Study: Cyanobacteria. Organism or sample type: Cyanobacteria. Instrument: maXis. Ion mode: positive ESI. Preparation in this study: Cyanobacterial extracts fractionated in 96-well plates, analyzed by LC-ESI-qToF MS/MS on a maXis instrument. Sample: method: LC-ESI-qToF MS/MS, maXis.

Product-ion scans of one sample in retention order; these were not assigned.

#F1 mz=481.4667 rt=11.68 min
(123.1204 20)
(149.0191 21)
(151.1444 24)
(158.9626 21)
(166.0843 26)
(175.9547 24)
(201.0666 24)
(209.0492 18)
(226.9379 20)
(243.9391 38)
(254.0381 20)
(254.2855 21)
(266.0883 18)
(270.3208 18)
(284.2845 21)
(294.9290 18)
(312.3342 18)
(317.2408 20)
(330.9401 18)
(344.9991 22)
(414.2740 22)
(425.1321 21)
(434.3500 19)
(436.4756 23)
(439.1399 22)
(441.2968 100)
(442.2954 50)
(446.7776 17)
(457.8040 19)
(465.5543 28)
(467.4408 30)
(478.2216 23)
(478.4479 19)
(478.7787 26)
(479.2399 22)
(479.3462 22)

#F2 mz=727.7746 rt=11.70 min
(135.0088 33)
(136.1068 29)
(158.9679 24)
(164.1264 33)
(199.0914 26)
(216.9179 25)
(226.9518 68)
(232.9722 29)
(252.8730 31)
(253.8737 29)
(265.9601 28)
(270.0597 28)
(285.8874 27)
(311.1579 29)
(353.2861 30)
(401.9400 27)
(437.1334 34)
(465.2333 29)
(491.9156 28)
(492.5468 26)
(524.8288 28)
(527.2473 29)
(543.9471 27)
(547.4701 27)
(559.3535 24)
(589.3134 25)
(590.8116 31)
(632.8876 29)
(643.6340 27)
(659.5042 26)
(685.4329 100)
(686.4413 60)
(687.4412 31)
(711.6247 26)
(725.4470 43)
(725.5767 27)

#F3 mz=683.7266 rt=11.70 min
(122.0566 50)
(129.9822 43)
(150.1278 41)
(158.9679 46)
(161.1199 38)
(174.9273 45)
(209.0263 43)
(225.0420 40)
(226.9509 100)
(239.1057 63)
(265.9616 45)
(267.9973 39)
(287.9904 48)
(297.1924 44)
(301.2085 38)
(328.8520 43)
(330.1015 39)
(341.0114 43)
(349.2366 41)
(351.0944 38)
(355.9725 40)
(359.0252 64)
(361.2396 58)
(406.9414 42)
(409.8765 44)
(416.2573 39)
(430.9172 39)
(431.0771 46)
(447.8988 46)
(456.0611 50)
(482.2380 41)
(542.3475 45)
(674.3219 42)
(678.8760 41)
(679.4879 75)
(681.3752 42)

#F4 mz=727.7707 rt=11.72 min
(129.0604 36)
(158.9612 69)
(184.8880 30)
(226.9510 94)
(232.0981 27)
(236.1469 33)
(245.1402 27)
(265.9524 33)
(287.1532 31)
(311.3014 28)
(325.0633 47)
(329.1149 29)
(337.2751 35)
(362.9307 31)
(420.8888 32)
(430.9055 36)
(437.8568 40)
(458.9798 27)
(463.2435 28)
(476.4743 27)
(508.3907 33)
(556.7723 30)
(593.2214 32)
(612.8370 29)
(617.3667 28)
(647.9001 37)
(660.8066 28)
(673.7733 28)
(685.4384 100)
(686.4350 56)
(687.4430 31)
(691.3785 28)
(698.9849 28)
(700.6954 28)
(725.4791 49)
(727.7773 47)

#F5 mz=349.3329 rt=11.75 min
(108.0815 54)
(129.9842 51)
(160.1286 37)
(212.2399 45)
(226.9617 49)
(259.0794 38)
(265.9649 39)
(266.9717 37)
(305.2057 50)
(347.2169 100)
(347.2505 45)

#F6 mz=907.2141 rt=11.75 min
(158.9653 12)
(216.9292 10)
(221.0806 9)
(224.0666 10)
(226.9493 100)
(227.9579 9)
(265.9569 10)
(294.9366 15)
(311.3019 11)
(323.1432 9)
(336.9644 14)
(362.9254 15)
(366.3661 9)
(379.9200 16)
(422.8991 9)
(430.9126 26)
(441.2937 14)
(455.3296 9)
(460.2206 10)
(465.3867 10)
(490.8771 9)
(494.2560 9)
(498.9019 14)
(556.2744 12)
(566.8837 16)
(631.2505 10)
(634.8759 17)
(702.8570 11)
(737.8347 9)
(770.8594 31)
(771.8598 13)
(835.4610 9)
(903.5600 16)
(903.6769 9)
(903.7427 9)
(904.5475 14)

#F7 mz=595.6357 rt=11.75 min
(108.0815 32)
(130.1634 35)
(158.9637 35)
(159.0001 37)
(199.0909 36)
(226.9522 100)
(242.8527 30)
(242.9240 28)
(245.0964 29)
(254.2856 30)
(256.9829 39)
(282.3140 88)
(296.3349 38)
(320.8660 31)
(325.0487 29)
(355.0639 35)
(371.2562 45)
(385.0718 36)
(386.7290 44)
(390.8560 30)
(464.8930 34)
(490.3624 34)
(493.5516 31)
(494.5510 34)
(509.5439 30)
(511.5579 31)
(525.2900 62)
(526.2885 41)
(538.5969 29)
(539.5790 40)
(547.2674 59)
(547.4736 52)
(548.5981 33)
(578.6052 41)
(592.3809 29)
(593.4135 31)

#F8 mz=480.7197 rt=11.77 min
(108.0835 18)
(108.9478 15)
(129.9818 19)
(144.0768 15)
(200.2068 17)
(201.0776 20)
(209.0374 14)
(210.0483 16)
(217.1107 18)
(226.9524 19)
(228.2277 35)
(231.1409 19)
(238.2577 14)
(255.2855 17)
(256.2602 46)
(257.2634 17)
(284.3042 14)
(285.2880 15)
(301.1350 14)
(304.9796 16)
(312.0912 20)
(314.0731 14)
(326.3446 19)
(337.1284 19)
(395.4514 15)
(410.2580 21)
(413.2716 15)
(431.3154 14)
(433.3383 15)
(438.1434 17)
(441.2994 100)
(443.2975 15)
(448.1658 17)
(455.2740 18)
(477.2903 15)
(478.3167 14)

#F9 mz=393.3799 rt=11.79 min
(158.9620 64)
(172.1116 84)
(184.1062 46)
(195.1267 38)
(226.9554 100)
(227.1978 38)
(257.0729 36)
(284.2955 37)
(321.1246 46)
(348.3318 40)
(390.1784 48)
(390.2531 47)
(390.7327 65)
(391.1497 46)
(391.2052 31)
(391.2661 77)

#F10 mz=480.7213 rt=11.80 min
(204.0901 14)
(226.9529 27)
(228.2314 12)
(231.0798 14)
(243.9413 13)
(255.2817 13)
(256.2699 15)
(262.9518 24)
(275.1696 21)
(276.9414 17)
(278.9149 16)
(284.2968 30)
(290.2553 14)
(330.1286 21)
(339.1361 14)
(343.1563 18)
(346.1201 13)
(352.3536 18)
(371.1630 16)
(378.4118 14)
(397.1536 21)
(407.1719 13)
(441.2968 100)
(442.2990 25)
(443.0535 17)
(464.5100 14)
(467.3917 21)
(477.5312 29)
(478.2455 16)
(478.2808 18)
(478.3453 18)
(478.5059 10)
(478.7813 17)
(479.1906 18)

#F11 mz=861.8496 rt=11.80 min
(61.0763 19)
(226.9524 100)
(227.9512 18)
(243.9413 23)
(250.1832 18)
(298.9081 21)
(317.9167 19)
(319.1951 18)
(323.1956 18)
(362.9216 21)
(401.9249 18)
(436.9604 20)
(438.9590 21)
(441.2914 41)
(442.3090 26)
(447.9078 20)
(457.8491 34)
(514.8509 19)
(521.9356 21)
(538.3625 22)
(543.3457 18)
(556.8593 24)
(566.8902 34)
(567.2929 19)
(583.2589 50)
(604.0353 18)
(626.2347 20)
(727.4550 27)
(727.5086 20)
(796.6000 22)
(798.7971 18)
(815.4941 41)
(837.2040 19)
(858.7559 18)
(859.5418 58)
(859.6299 42)

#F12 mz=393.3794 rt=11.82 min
(113.0684 70)
(120.9900 72)
(129.0531 86)
(149.0184 72)
(158.9656 90)
(159.9719 80)
(172.1167 80)
(174.1272 90)
(215.9712 86)
(226.9519 78)
(253.1373 70)
(279.1507 72)
(290.8758 78)
(307.9287 98)
(346.7886 100)
(362.1985 72)
(391.1979 92)
(391.2769 60)
(391.3227 84)

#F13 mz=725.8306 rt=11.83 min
(128.9537 18)
(158.9660 21)
(175.9555 19)
(186.1228 26)
(197.9744 18)
(226.9492 34)
(243.1712 17)
(265.9704 18)
(272.9725 19)
(305.1837 18)
(327.9991 20)
(354.8863 19)
(387.2206 19)
(424.2897 19)
(439.2006 17)
(453.8965 23)
(456.3048 20)
(508.1282 17)
(524.8302 19)
(549.3958 19)
(572.8743 16)
(583.9753 20)
(597.5685 20)
(611.3575 28)
(614.3422 19)
(618.0018 19)
(627.6143 16)
(632.4534 16)
(685.4280 100)
(686.4368 28)
(687.4402 28)
(697.3940 19)
(721.6172 20)
(722.4763 24)
(722.5862 19)
(723.4946 25)

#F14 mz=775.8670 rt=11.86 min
(129.9841 18)
(158.9632 48)
(160.9729 22)
(226.9534 100)
(229.1579 19)
(239.1677 19)
(268.9549 17)
(314.2707 34)
(333.9623 18)
(360.2069 17)
(362.9250 25)
(364.9282 18)
(430.9124 42)
(449.2026 18)
(497.3090 58)
(498.3111 20)
(499.3153 20)
(500.8859 25)
(519.2929 55)
(519.9026 18)
(520.2993 25)
(529.1113 19)
(538.9503 20)
(540.8965 22)
(611.7874 18)
(641.1561 23)
(643.6472 20)
(685.3745 22)
(703.8420 18)
(713.5292 18)
(771.4800 25)
(772.4891 87)
(772.8638 23)
(772.9928 18)
(773.0509 20)
(773.4902 24)

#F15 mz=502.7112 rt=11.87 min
(133.0850 32)
(159.9648 40)
(175.0134 35)
(184.8874 37)
(189.0116 37)
(226.1141 44)
(226.9534 36)
(230.0412 31)
(232.9806 32)
(233.9899 41)
(239.0908 32)
(295.9546 36)
(300.9736 30)
(301.1351 31)
(320.8684 27)
(360.2409 32)
(362.9156 34)
(364.9272 100)
(370.9646 33)
(371.1726 44)
(375.0839 34)
(388.8640 38)
(399.2349 62)
(415.2743 32)
(437.2300 42)
(438.2318 29)
(457.2767 22)
(458.9578 42)
(461.2153 32)
(466.7995 38)
(499.2931 41)
(500.3745 38)
(500.5172 27)

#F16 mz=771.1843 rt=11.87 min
(108.0753 8)
(127.0340 8)
(135.1009 11)
(149.1476 11)
(158.9651 26)
(203.0545 10)
(226.9497 100)
(227.9518 8)
(239.2421 10)
(243.2131 9)
(329.1613 8)
(335.2671 11)
(365.3606 12)
(399.3502 9)
(417.9098 10)
(430.9121 24)
(432.9235 10)
(437.2361 8)
(442.3095 9)
(469.9286 10)
(475.3211 12)
(497.3082 36)
(498.9043 21)
(504.8477 8)
(507.2736 10)
(507.5738 9)
(519.2979 10)
(529.8209 8)
(566.8887 28)
(634.8857 16)
(635.3657 8)
(702.3965 9)
(702.5758 8)
(758.0585 8)
(758.0969 8)
(767.3554 9)

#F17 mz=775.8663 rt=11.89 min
(97.0323 6)
(127.0394 12)
(129.0583 6)
(135.1174 5)
(158.9624 8)
(226.9523 20)
(239.2352 12)
(241.9888 5)
(270.9781 5)
(303.1209 5)
(313.2723 33)
(314.2752 8)
(326.1658 5)
(335.2561 12)
(335.3126 5)
(364.9206 6)
(401.9366 6)
(420.8893 5)
(430.9324 8)
(472.8960 6)
(475.3341 10)
(497.3097 100)
(498.3128 32)
(499.3164 6)
(500.3171 7)
(519.2961 57)
(520.2988 13)
(523.3120 5)
(576.5358 7)
(727.4963 6)
(760.6099 5)
(771.4897 6)
(772.4926 16)
(773.4912 15)
(773.5278 7)
(774.3562 6)

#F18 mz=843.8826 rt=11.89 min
(226.9558 14)
(241.0674 5)
(281.0492 4)
(299.0752 4)
(313.2715 5)
(337.1476 5)
(375.2390 4)
(391.2974 5)
(419.0261 4)
(473.9507 4)
(497.3070 25)
(519.2942 8)
(520.2924 7)
(539.3028 5)
(547.2930 4)
(566.9008 5)
(602.8704 4)
(610.7413 4)
(775.5353 100)
(775.7034 4)
(776.5347 55)
(777.2038 4)
(777.4664 7)
(777.5390 20)
(778.5275 6)
(797.5125 9)
(840.5036 6)
(841.7672 4)

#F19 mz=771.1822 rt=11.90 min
(90.9741 10)
(108.0817 11)
(123.0433 12)
(137.1333 10)
(145.0963 10)
(149.1383 13)
(158.9598 23)
(203.0551 16)
(218.1062 10)
(221.0662 12)
(226.9507 71)
(242.9151 11)
(243.0842 23)
(243.9426 10)
(257.2673 12)
(261.2240 10)
(265.9575 11)
(313.2728 51)
(335.2557 35)
(362.9245 16)
(382.3056 11)
(430.9114 16)
(457.8174 12)
(469.9138 10)
(473.1411 13)
(475.3305 14)
(497.3083 98)
(498.3109 46)
(498.8991 25)
(519.2921 100)
(520.2955 16)
(566.8986 17)
(573.4932 29)
(613.5007 11)
(756.6807 10)
(768.7161 13)

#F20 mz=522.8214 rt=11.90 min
(182.9051 9)
(184.8855 10)
(189.1352 10)
(191.1847 9)
(232.9750 13)
(240.2803 14)
(252.8729 9)
(254.2827 11)
(256.2610 13)
(257.2642 12)
(282.3174 11)
(296.3251 13)
(300.9667 10)
(346.2462 12)
(369.9738 9)
(377.2806 12)
(419.0749 10)
(422.4704 10)
(437.2414 12)
(442.2898 9)
(448.9382 9)
(455.3050 12)
(455.3347 10)
(457.2089 9)
(464.5167 10)
(467.2651 13)
(480.4220 12)
(480.5130 100)
(480.5816 9)
(481.5152 33)
(506.5806 11)
(507.4004 10)
(519.8304 10)
(520.5672 9)

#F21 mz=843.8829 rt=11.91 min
(259.0772 5)
(299.0753 5)
(497.3074 10)
(498.3082 5)
(519.2908 4)
(520.2964 5)
(775.5312 100)
(776.5389 41)
(777.5406 15)
(778.5541 5)
(797.5150 13)
(840.5136 5)

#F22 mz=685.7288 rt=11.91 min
(90.9759 9)
(118.0996 5)
(122.0961 8)
(150.1263 7)
(204.0939 6)
(228.9596 7)
(267.2387 6)
(282.9010 5)
(303.1554 6)
(315.1784 7)
(330.0940 7)
(377.9415 9)
(394.7484 8)
(398.2267 7)
(419.2307 6)
(430.9128 6)
(452.5240 6)
(468.4138 7)
(495.2833 6)
(519.0466 7)
(519.2823 6)
(549.9615 7)
(556.2329 5)
(614.3996 8)
(616.5862 5)
(617.4017 7)
(618.5936 7)
(619.4153 6)
(624.4664 6)
(627.5128 7)
(641.6613 6)
(646.3973 7)
(682.4933 12)
(683.4335 100)
(683.6295 10)

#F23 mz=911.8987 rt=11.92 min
(158.9680 7)
(204.0655 6)
(226.9513 15)
(243.9362 6)
(265.9587 5)
(289.1053 6)
(294.1644 6)
(294.9464 6)
(301.9269 6)
(313.2000 6)
(313.2724 5)
(337.1385 6)
(362.9259 8)
(433.3682 7)
(434.0643 6)
(457.2554 6)
(494.5530 6)
(497.3087 15)
(504.0042 6)
(515.9011 7)
(519.3002 5)
(525.2295 5)
(532.8993 5)
(542.3006 5)
(626.9149 5)
(647.5562 6)
(666.4551 7)
(770.8529 6)
(775.5337 100)
(775.6497 6)
(776.5359 32)
(777.5366 7)
(778.5342 8)
(908.6970 6)
(909.6416 10)
(909.8459 9)

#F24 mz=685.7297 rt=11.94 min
(134.9971 12)
(150.1239 12)
(158.9627 33)
(199.1333 10)
(230.1322 12)
(260.9501 11)
(265.9565 10)
(271.0828 12)
(285.0030 10)
(287.1432 10)
(287.1803 12)
(287.3118 10)
(333.1155 11)
(362.9153 10)
(417.9106 12)
(430.9067 10)
(453.5191 11)
(486.9133 11)
(508.5345 11)
(525.0653 10)
(530.8666 10)
(553.3461 12)
(554.9667 13)
(557.3173 14)
(567.8643 12)
(614.3674 10)
(618.1285 11)
(620.3168 10)
(625.9140 12)
(630.3718 14)
(636.9527 10)
(646.9316 13)
(666.4756 12)
(681.9009 10)
(682.4415 11)
(683.4329 100)

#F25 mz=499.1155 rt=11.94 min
(90.9740 4)
(158.9647 8)
(173.0769 5)
(175.0195 7)
(184.8935 5)
(197.9726 6)
(203.1258 6)
(226.2462 5)
(226.9503 100)
(227.9522 5)
(254.2814 6)
(255.2861 5)
(284.0231 6)
(294.9323 5)
(295.9415 5)
(319.0544 5)
(350.1888 7)
(362.9256 9)
(363.9302 9)
(411.0935 5)
(411.2791 6)
(430.9032 5)
(432.9169 5)
(441.2896 4)
(455.1943 5)
(455.3099 10)
(458.9459 8)
(463.2922 5)
(464.2720 5)
(464.5215 5)
(495.7704 5)
(496.3529 6)
(496.4662 5)
(496.5458 11)
(497.2088 6)
(497.3576 5)

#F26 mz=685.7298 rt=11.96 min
(149.0437 7)
(158.9663 15)
(210.9930 7)
(215.1342 8)
(225.1137 7)
(226.9497 29)
(257.1006 8)
(265.9655 6)
(294.9417 7)
(301.1533 6)
(305.1682 6)
(331.2050 8)
(346.2389 6)
(362.9174 7)
(372.9996 6)
(380.0140 7)
(398.8944 7)
(407.3148 6)
(447.9025 6)
(469.1165 7)
(479.1367 9)
(515.3054 6)
(546.9350 7)
(583.8876 8)
(614.8541 7)
(620.4117 8)
(628.5506 7)
(641.9039 8)
(666.4485 6)
(668.6560 7)
(682.6886 10)
(682.8840 12)
(683.4329 100)
(683.6433 8)
(683.7319 6)
(683.9243 6)

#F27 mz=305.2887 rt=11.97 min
(167.0102 13)
(199.9007 12)
(212.2368 17)
(227.0282 12)
(235.1333 12)
(288.0174 12)
(303.1433 100)

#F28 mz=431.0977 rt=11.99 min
(158.9653 16)
(226.9518 100)
(294.9347 5)
(311.2921 4)
(429.2766 6)
(429.3157 12)

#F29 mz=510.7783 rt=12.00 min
(123.0965 28)
(170.0932 27)
(173.0773 32)
(194.0013 27)
(202.1152 37)
(230.2383 37)
(230.9362 28)
(242.2523 35)
(254.2805 48)
(256.3080 28)
(283.3200 27)
(304.9739 31)
(310.3481 29)
(311.9344 31)
(362.9209 32)
(366.4239 30)
(373.2279 49)
(381.1827 28)
(439.2954 37)
(440.1591 28)
(441.2954 70)
(454.5078 30)
(466.5135 30)
(467.9886 27)
(469.2419 36)
(470.3329 33)
(471.1013 58)
(473.1176 51)
(493.5590 30)
(507.3190 100)
(507.7974 67)
(508.3349 41)
(508.4583 29)
(508.5490 53)
(508.5801 49)
(508.6194 30)

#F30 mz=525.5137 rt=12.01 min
(147.0008 17)
(150.1295 18)
(158.9655 13)
(184.9777 16)
(225.1169 14)
(226.9460 17)
(235.2068 16)
(252.8732 15)
(254.2898 16)
(256.2635 14)
(270.2823 16)
(300.9775 14)
(320.8594 14)
(371.1923 16)
(395.2395 16)
(401.2745 14)
(401.9404 16)
(424.2641 18)
(433.2366 15)
(441.1656 16)
(447.9192 14)
(455.2689 21)
(456.2740 17)
(456.3421 14)
(476.2672 13)
(480.3224 14)
(480.5146 100)
(481.5180 43)
(495.8468 14)
(498.5130 17)
(516.9059 16)
(522.5574 40)
(522.5966 98)
(522.8167 17)
(523.2141 14)
(523.6019 55)
